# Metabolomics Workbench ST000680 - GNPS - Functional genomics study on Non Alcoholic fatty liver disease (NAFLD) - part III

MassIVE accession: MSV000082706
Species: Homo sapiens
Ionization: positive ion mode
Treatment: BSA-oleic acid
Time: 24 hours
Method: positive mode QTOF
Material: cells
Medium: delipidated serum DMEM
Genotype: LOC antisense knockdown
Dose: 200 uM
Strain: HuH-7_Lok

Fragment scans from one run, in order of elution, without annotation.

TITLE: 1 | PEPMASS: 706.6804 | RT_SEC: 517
| ProductMz | intensity |
| ----- | ----- |
| 59.0631 | 10 |
| 245.2256 | 3 |
| 263.2381 | 4 |
| 381.2990 | 8 |
| 407.3142 | 38 |
| 409.3306 | 69 |
| 435.3476 | 6 |
| 601.5154 | 61 |
| 689.5722 | 10 |
| 706.6733 | 100 |

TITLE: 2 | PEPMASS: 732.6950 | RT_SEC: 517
| ProductMz | intensity |
| ----- | ----- |
| 59.0625 | 6 |
| 184.0730 | 85 |
| 433.3401 | 4 |
| 496.3432 | 4 |
| 591.5474 | 4 |
| 632.6149 | 4 |
| 633.6729 | 4 |
| 656.6259 | 3 |
| 697.6072 | 6 |
| 715.6165 | 4 |
| 732.6943 | 100 |

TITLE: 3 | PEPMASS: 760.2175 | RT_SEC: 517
| ProductMz | intensity |
| ----- | ----- |
| 184.0728 | 50 |
| 221.0873 | 2 |
| 281.0493 | 6 |
| 283.0460 | 5 |
| 341.0178 | 3 |
| 355.0697 | 3 |
| 417.0372 | 2 |
| 431.0814 | 2 |
| 503.1057 | 4 |
| 505.1098 | 9 |
| 760.2157 | 100 |

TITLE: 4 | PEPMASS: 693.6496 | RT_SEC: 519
| ProductMz | intensity |
| ----- | ----- |
| 339.2891 | 4 |
| 394.3394 | 4 |
| 658.5838 | 100 |
| 676.5919 | 11 |

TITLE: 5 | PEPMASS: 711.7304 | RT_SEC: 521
| ProductMz | intensity |
| ----- | ----- |
| 59.0642 | 13 |
| 88.1124 | 23 |
| 383.3328 | 25 |
| 407.3144 | 5 |
| 601.4949 | 7 |
| 620.6118 | 16 |
| 623.5099 | 11 |
| 624.6235 | 17 |
| 666.6067 | 5 |
| 697.5690 | 4 |
| 697.5901 | 4 |
| 711.7263 | 100 |

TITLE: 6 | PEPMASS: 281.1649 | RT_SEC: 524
| ProductMz | intensity |
| ----- | ----- |
| 121.0288 | 5 |
| 122.0311 | 5 |
| 149.0234 | 59 |
| 150.0263 | 91 |
| 151.0280 | 100 |
| 205.0864 | 4 |
| 206.0873 | 8 |
| 207.0908 | 21 |
| 281.1648 | 27 |

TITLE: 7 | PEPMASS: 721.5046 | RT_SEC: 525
| ProductMz | intensity |
| ----- | ----- |
| 59.0628 | 4 |
| 420.3523 | 1 |
| 421.3583 | 1 |
| 423.3749 | 1 |
| 424.3589 | 1 |
| 580.5168 | 1 |
| 602.5221 | 1 |
| 606.5535 | 1 |
| 676.6678 | 1 |
| 686.6003 | 6 |
| 704.6012 | 2 |
| 704.6262 | 3 |
| 721.5066 | 100 |

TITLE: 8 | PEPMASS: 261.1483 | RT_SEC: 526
| ProductMz | intensity |
| ----- | ----- |
| 88.1118 | 12 |
| 98.9741 | 76 |
| 99.9764 | 49 |
| 139.9968 | 8 |
| 140.0038 | 23 |
| 140.9984 | 70 |
| 159.0338 | 8 |
| 159.9973 | 100 |
| 201.0334 | 19 |
| 219.0328 | 29 |

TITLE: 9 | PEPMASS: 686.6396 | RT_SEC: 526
| ProductMz | intensity |
| ----- | ----- |
| 149.0231 | 4 |
| 167.0339 | 1 |
| 205.0829 | 1 |
| 261.1488 | 1 |
| 279.1579 | 5 |
| 369.3176 | 1 |
| 387.3338 | 1 |
| 391.2835 | 14 |
| 651.5697 | 1 |
| 669.6022 | 1 |
| 686.6360 | 100 |

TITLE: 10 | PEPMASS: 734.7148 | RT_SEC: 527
| ProductMz | intensity |
| ----- | ----- |
| 59.0625 | 10 |
| 184.0714 | 51 |
| 186.0807 | 4 |
| 369.3603 | 3 |
| 409.3210 | 4 |
| 409.3423 | 4 |
| 410.3325 | 11 |
| 411.3286 | 6 |
| 465.3842 | 3 |
| 496.3366 | 3 |
| 547.4675 | 5 |
| 609.2581 | 5 |
| 628.5463 | 4 |
| 629.5468 | 4 |
| 633.6484 | 4 |
| 676.6549 | 3 |
| 717.5888 | 7 |
| 734.7100 | 100 |

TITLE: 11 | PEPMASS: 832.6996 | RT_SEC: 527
| ProductMz | intensity |
| ----- | ----- |
| 184.0709 | 2 |
| 521.4596 | 3 |
| 533.4192 | 6 |
| 535.4317 | 4 |
| 545.4510 | 2 |
| 547.4741 | 7 |
| 549.4827 | 7 |
| 559.4246 | 2 |
| 561.4477 | 10 |
| 563.4651 | 7 |
| 573.4843 | 5 |
| 575.4980 | 11 |
| 577.5317 | 2 |
| 589.4805 | 2 |
| 691.6456 | 14 |
| 797.6662 | 11 |
| 815.6772 | 7 |
| 832.6927 | 100 |

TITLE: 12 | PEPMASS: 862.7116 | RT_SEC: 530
| ProductMz | intensity |
| ----- | ----- |
| 545.4568 | 4 |
| 547.4691 | 9 |
| 573.4855 | 16 |
| 575.5025 | 8 |
| 576.5009 | 1 |
| 577.5081 | 2 |
| 591.4879 | 1 |
| 601.5165 | 2 |
| 809.6920 | 2 |
| 827.7072 | 26 |
| 845.7220 | 4 |
| 862.7174 | 100 |

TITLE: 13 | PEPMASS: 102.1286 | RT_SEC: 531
| ProductMz | intensity |
| ----- | ----- |
| 58.0682 | 5 |
| 60.0474 | 56 |
| 60.0841 | 27 |
| 74.0984 | 3 |
| 102.1285 | 100 |

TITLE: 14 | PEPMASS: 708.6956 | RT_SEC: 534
| ProductMz | intensity |
| ----- | ----- |
| 59.0631 | 7 |
| 265.2523 | 4 |
| 409.3303 | 100 |
| 603.5322 | 67 |
| 691.5851 | 5 |

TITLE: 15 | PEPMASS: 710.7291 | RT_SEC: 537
| ProductMz | intensity |
| ----- | ----- |
| 59.0635 | 15 |
| 383.3102 | 4 |
| 409.3309 | 41 |
| 410.3343 | 100 |
| 411.3366 | 78 |
| 438.3598 | 5 |
| 603.5367 | 6 |
| 604.5355 | 16 |
| 605.5383 | 92 |
| 633.6361 | 15 |
| 675.5941 | 6 |
| 693.5903 | 7 |
| 693.6160 | 5 |

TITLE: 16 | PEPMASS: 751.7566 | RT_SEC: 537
| ProductMz | intensity |
| ----- | ----- |
| 59.0633 | 5 |
| 88.1135 | 64 |
| 89.1176 | 7 |
| 102.1287 | 27 |
| 264.2671 | 8 |
| 614.6405 | 4 |
| 632.6321 | 34 |
| 634.6433 | 4 |
| 646.6406 | 4 |
| 650.6472 | 7 |
| 710.3770 | 15 |
| 734.6721 | 4 |
| 751.7615 | 100 |

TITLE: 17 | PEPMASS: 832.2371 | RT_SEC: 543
| ProductMz | intensity |
| ----- | ----- |
| 184.0715 | 2 |
| 207.0319 | 1 |
| 221.0832 | 4 |
| 267.0027 | 1 |
| 281.0514 | 7 |
| 295.1004 | 1 |
| 341.0152 | 2 |
| 355.0689 | 19 |
| 400.9865 | 1 |
| 415.0356 | 2 |
| 429.0870 | 4 |
| 503.1118 | 3 |
| 561.4620 | 1 |
| 573.4864 | 1 |
| 577.1357 | 2 |
| 772.6129 | 2 |
| 815.6899 | 2 |
| 832.2377 | 100 |

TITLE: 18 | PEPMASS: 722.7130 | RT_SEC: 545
| ProductMz | intensity |
| ----- | ----- |
| 59.0625 | 4 |
| 423.3472 | 100 |
| 451.3781 | 8 |
| 603.5327 | 59 |
| 687.6136 | 9 |
| 705.6133 | 6 |

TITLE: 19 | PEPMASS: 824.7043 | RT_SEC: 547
| ProductMz | intensity |
| ----- | ----- |
| 525.4167 | 5 |
| 535.4708 | 7 |
| 537.4826 | 4 |
| 549.4849 | 72 |
| 551.4319 | 12 |
| 551.4933 | 8 |
| 553.4434 | 17 |
| 563.5027 | 16 |
| 565.5009 | 4 |
| 577.5156 | 15 |
| 579.4608 | 5 |
| 807.6760 | 10 |
| 824.7096 | 100 |

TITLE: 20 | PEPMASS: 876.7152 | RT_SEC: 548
| ProductMz | intensity |
| ----- | ----- |
| 184.0728 | 11 |
| 549.4790 | 10 |
| 559.4705 | 26 |
| 561.4838 | 14 |
| 563.5000 | 16 |
| 573.4911 | 14 |
| 575.5009 | 56 |
| 577.4993 | 76 |
| 579.5144 | 7 |
| 587.5056 | 21 |
| 589.5203 | 33 |
| 591.5020 | 17 |
| 601.5169 | 12 |
| 603.5323 | 42 |
| 605.5203 | 19 |
| 823.7274 | 12 |
| 841.7281 | 100 |
| 859.7380 | 27 |

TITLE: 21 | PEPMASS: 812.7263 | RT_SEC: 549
| ProductMz | intensity |
| ----- | ----- |
| 184.0718 | 9 |
| 521.4581 | 33 |
| 523.4738 | 41 |
| 525.4772 | 3 |
| 537.4792 | 4 |
| 538.4541 | 11 |
| 539.4571 | 13 |
| 549.4856 | 10 |
| 551.5025 | 41 |
| 552.4991 | 3 |
| 553.5094 | 6 |
| 566.4819 | 4 |
| 567.4796 | 4 |
| 627.5445 | 4 |
| 777.7062 | 4 |
| 795.6728 | 4 |
| 795.7050 | 13 |
| 812.7171 | 100 |

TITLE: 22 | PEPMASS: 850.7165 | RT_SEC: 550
| ProductMz | intensity |
| ----- | ----- |
| 549.4854 | 4 |
| 551.4278 | 23 |
| 559.4741 | 3 |
| 561.4882 | 4 |
| 563.4978 | 8 |
| 575.5009 | 72 |
| 577.5126 | 15 |
| 579.4610 | 23 |
| 589.5137 | 4 |
| 603.5338 | 4 |
| 703.5501 | 3 |
| 815.7097 | 16 |
| 833.6874 | 11 |
| 850.7225 | 100 |

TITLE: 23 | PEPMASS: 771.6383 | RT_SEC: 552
| ProductMz | intensity |
| ----- | ----- |
| 59.0626 | 9 |
| 184.0788 | 7 |
| 341.3020 | 6 |
| 352.2123 | 17 |
| 431.2824 | 7 |
| 629.5331 | 14 |
| 630.5496 | 100 |
| 630.5922 | 4 |
| 640.6201 | 5 |
| 640.6403 | 5 |
| 706.4374 | 6 |
| 706.4580 | 11 |
| 711.5482 | 11 |
| 711.5887 | 27 |
| 736.4972 | 8 |
| 753.6022 | 10 |

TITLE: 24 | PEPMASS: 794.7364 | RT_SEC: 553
| ProductMz | intensity |
| ----- | ----- |
| 88.1134 | 61 |
| 132.1382 | 44 |
| 311.2582 | 5 |
| 313.2821 | 7 |
| 339.2903 | 6 |
| 367.2832 | 7 |
| 495.4384 | 16 |
| 542.4801 | 9 |
| 549.4786 | 15 |
| 549.5058 | 6 |
| 575.5043 | 9 |
| 577.5242 | 100 |
| 653.5247 | 8 |
| 653.5527 | 29 |
| 697.6025 | 7 |
| 756.5770 | 7 |
| 759.6944 | 33 |
| 777.7054 | 23 |

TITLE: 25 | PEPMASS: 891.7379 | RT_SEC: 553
| ProductMz | intensity |
| ----- | ----- |
| 573.4857 | 18 |
| 574.4908 | 32 |
| 575.4988 | 10 |
| 576.5057 | 17 |
| 601.5172 | 8 |
| 602.5217 | 17 |
| 603.5328 | 9 |
| 604.5365 | 19 |
| 838.7343 | 10 |
| 856.7454 | 100 |
| 874.7569 | 8 |

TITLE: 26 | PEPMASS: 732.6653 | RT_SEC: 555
| ProductMz | intensity |
| ----- | ----- |
| 184.0734 | 100 |
| 367.3319 | 4 |
| 369.3466 | 8 |
| 383.3262 | 4 |
| 385.3407 | 5 |
| 714.6998 | 12 |
| 715.6163 | 13 |
| 715.6479 | 7 |
| 730.1879 | 5 |

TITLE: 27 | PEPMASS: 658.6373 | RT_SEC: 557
| ProductMz | intensity |
| ----- | ----- |
| 360.3515 | 12 |
| 640.6282 | 100 |
| 658.6404 | 27 |

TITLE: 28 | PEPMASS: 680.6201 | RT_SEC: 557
| ProductMz | intensity |
| ----- | ----- |
| 264.2683 | 1 |
| 265.2710 | 2 |
| 292.2979 | 2 |
| 293.3025 | 2 |
| 383.3302 | 2 |
| 495.2639 | 4 |
| 551.3245 | 6 |
| 607.3865 | 8 |
| 644.6655 | 2 |
| 662.6694 | 23 |
| 663.4503 | 25 |
| 680.6180 | 100 |

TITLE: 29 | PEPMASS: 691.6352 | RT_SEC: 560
| ProductMz | intensity |
| ----- | ----- |
| 301.1394 | 32 |
| 383.3304 | 12 |
| 413.2642 | 100 |

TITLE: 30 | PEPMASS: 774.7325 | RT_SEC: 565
| ProductMz | intensity |
| ----- | ----- |
| 184.0726 | 3 |
| 264.2694 | 4 |
| 502.4998 | 4 |
| 504.5109 | 4 |
| 505.4227 | 6 |
| 519.4428 | 3 |
| 520.5089 | 2 |
| 522.5200 | 42 |
| 531.4485 | 2 |
| 540.5344 | 8 |
| 545.4622 | 2 |
| 549.4831 | 3 |
| 739.6486 | 7 |
| 756.7187 | 33 |
| 757.6659 | 3 |
| 774.7263 | 100 |
